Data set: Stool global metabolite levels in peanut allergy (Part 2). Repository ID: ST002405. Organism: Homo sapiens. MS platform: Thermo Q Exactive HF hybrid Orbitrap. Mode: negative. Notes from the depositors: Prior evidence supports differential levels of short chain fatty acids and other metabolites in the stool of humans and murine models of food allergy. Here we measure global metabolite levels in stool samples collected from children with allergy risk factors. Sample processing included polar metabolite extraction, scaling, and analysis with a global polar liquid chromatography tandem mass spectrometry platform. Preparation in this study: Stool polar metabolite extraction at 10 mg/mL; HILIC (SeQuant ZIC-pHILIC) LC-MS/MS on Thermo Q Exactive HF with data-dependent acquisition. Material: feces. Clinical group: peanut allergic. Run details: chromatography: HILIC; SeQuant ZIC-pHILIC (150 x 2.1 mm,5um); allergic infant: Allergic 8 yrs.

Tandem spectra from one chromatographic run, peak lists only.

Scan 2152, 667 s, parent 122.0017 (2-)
<mz_values>79.956 92.026 96.222 108.020 119.049 133.805 156.063 199.007 200.011 232.005</mz_values>
<intensity_values>100 5 3 4 69 3 4 76 3 4</intensity_values>

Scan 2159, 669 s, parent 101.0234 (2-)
<mz_values>55.018 56.995 59.013 60.992 71.013 73.029 77.945 83.013 84.384 101.023</mz_values>
<intensity_values>100 67 17 35 16 62 14 48 13 57</intensity_values>

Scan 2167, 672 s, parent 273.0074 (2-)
<mz_values>79.956 96.959 133.029 134.037 149.060 178.027 193.051 273.008</mz_values>
<intensity_values>2 7 4 22 5 6 100 30</intensity_values>

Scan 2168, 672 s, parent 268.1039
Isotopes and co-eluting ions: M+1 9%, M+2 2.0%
<mz_values>59.013 71.013 88.039 89.023 101.024 113.023 119.034 161.045 179.056</mz_values>
<intensity_values>29 18 100 27 12 9 14 4 13</intensity_values>

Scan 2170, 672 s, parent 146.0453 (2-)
<mz_values>73.943 77.169 84.187 85.028 102.055 103.050 107.883 133.677 146.045 155.920</mz_values>
<intensity_values>2 3 2 100 10 3 3 3 17 3</intensity_values>

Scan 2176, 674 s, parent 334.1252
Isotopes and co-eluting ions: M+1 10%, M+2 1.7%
<mz_values>93.045 137.034 154.062</mz_values>
<intensity_values>10 3 100</intensity_values>

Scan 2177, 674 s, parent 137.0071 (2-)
<mz_values>74.104 77.364 79.956 88.533 93.033 134.037 149.060 156.187 229.017</mz_values>
<intensity_values>2 2 100 2 2 15 13 2 5</intensity_values>

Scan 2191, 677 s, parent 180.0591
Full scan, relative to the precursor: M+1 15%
<mz_values>59.013 60.016 71.013 72.016 74.031 89.023 90.027 101.023 102.026 114.026</mz_values>
<intensity_values>100 55 54 56 5 33 43 5 8 17</intensity_values>

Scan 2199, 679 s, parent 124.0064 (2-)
<mz_values>79.956 106.980 124.007</mz_values>
<intensity_values>76 2 100</intensity_values>

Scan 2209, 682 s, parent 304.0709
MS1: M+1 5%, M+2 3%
<mz_values>79.956 124.007</mz_values>
<intensity_values>29 100</intensity_values>

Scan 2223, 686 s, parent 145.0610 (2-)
<mz_values>74.024 83.049 84.044 101.060 101.071 109.040 125.034 127.050 128.034 145.061</mz_values>
<intensity_values>9 7 12 7 8 17 12 71 31 100</intensity_values>

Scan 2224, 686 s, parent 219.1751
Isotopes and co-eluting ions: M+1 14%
<mz_values>76.982 76.990 77.055 77.074 88.093 101.962 119.139 156.088 159.053 219.176</mz_values>
<intensity_values>1 1 1 1 1 1 1 1 1 100</intensity_values>

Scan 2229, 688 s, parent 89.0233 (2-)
<mz_values>59.013 68.187 71.013 71.057 72.992 77.471 80.850 87.008 89.023 107.881</mz_values>
<intensity_values>34 1 12 2 4 1 1 1 100 1</intensity_values>

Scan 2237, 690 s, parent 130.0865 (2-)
<mz_values>74.136 77.208 77.268 84.602 88.039 96.222 107.872 130.087 134.054 134.066</mz_values>
<intensity_values>1 1 2 2 7 2 2 100 2 2</intensity_values>

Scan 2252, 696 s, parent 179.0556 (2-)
<mz_values>59.013 71.013 72.992 83.790 85.028 89.023 101.024 113.024 119.034</mz_values>
<intensity_values>100 77 4 2 4 47 15 10 5</intensity_values>

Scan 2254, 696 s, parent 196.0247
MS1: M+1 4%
<mz_values>66.034 75.008 94.029 108.045 124.039 152.035 196.025</mz_values>
<intensity_values>7 3 24 100 5 76 7</intensity_values>

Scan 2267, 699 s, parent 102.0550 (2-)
<mz_values>70.626 73.662 76.894 76.899 77.942 80.354 84.117 92.247 102.055 107.880</mz_values>
<intensity_values>3 3 4 4 3 3 3 3 100 3</intensity_values>

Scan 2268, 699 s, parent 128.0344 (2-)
<mz_values>73.498 76.728 83.853 83.867 83.956 84.212 96.213 96.581 107.866 128.035</mz_values>
<intensity_values>1 1 1 1 1 1 1 1 2 100</intensity_values>

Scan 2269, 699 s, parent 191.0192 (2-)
<mz_values>59.013 85.028 87.008 101.023 103.003 129.018 129.055 130.998 131.034 173.045</mz_values>
<intensity_values>100 6 19 6 44 9 11 18 10 37</intensity_values>

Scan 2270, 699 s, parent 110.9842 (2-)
<mz_values>78.958 110.984</mz_values>
<intensity_values>100 4</intensity_values>

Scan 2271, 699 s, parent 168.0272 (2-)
<mz_values>70.977 84.477 98.023 100.039 107.874 124.005 140.032 142.047 156.070 168.027</mz_values>
<intensity_values>1 1 2 24 1 2 5 1 1 100</intensity_values>

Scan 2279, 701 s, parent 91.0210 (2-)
<mz_values>59.012 59.966 74.990 75.961 91.021 93.000</mz_values>
<intensity_values>3 11 100 6 19 75</intensity_values>

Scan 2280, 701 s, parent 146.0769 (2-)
<mz_values>102.055 128.034</mz_values>
<intensity_values>100 62</intensity_values>

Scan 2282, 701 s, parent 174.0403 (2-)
<mz_values>58.029 59.013 71.012 88.039 112.039 114.019 115.002 130.050 156.030 174.040</mz_values>
<intensity_values>25 15 5 100 5 26 14 39 10 58</intensity_values>

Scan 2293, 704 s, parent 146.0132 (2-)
<mz_values>102.055 128.035</mz_values>
<intensity_values>100 64</intensity_values>

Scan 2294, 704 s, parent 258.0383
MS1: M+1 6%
<mz_values>78.958 102.055 128.035 146.045</mz_values>
<intensity_values>11 10 8 100</intensity_values>

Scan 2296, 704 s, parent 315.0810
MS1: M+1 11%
<mz_values>100.039 102.055 128.034 146.045 168.027 297.061 315.081</mz_values>
<intensity_values>3 18 11 100 27 2 32</intensity_values>

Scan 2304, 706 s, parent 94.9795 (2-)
<mz_values>76.969 94.980</mz_values>
<intensity_values>100 45</intensity_values>

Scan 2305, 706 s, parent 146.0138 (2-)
<mz_values>102.055 128.035</mz_values>
<intensity_values>100 66</intensity_values>

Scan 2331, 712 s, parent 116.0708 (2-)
<mz_values>54.129 77.299 77.304 77.374 77.400 77.946 80.652 84.491 107.883 116.071</mz_values>
<intensity_values>2 3 2 3 3 2 2 3 3 100</intensity_values>
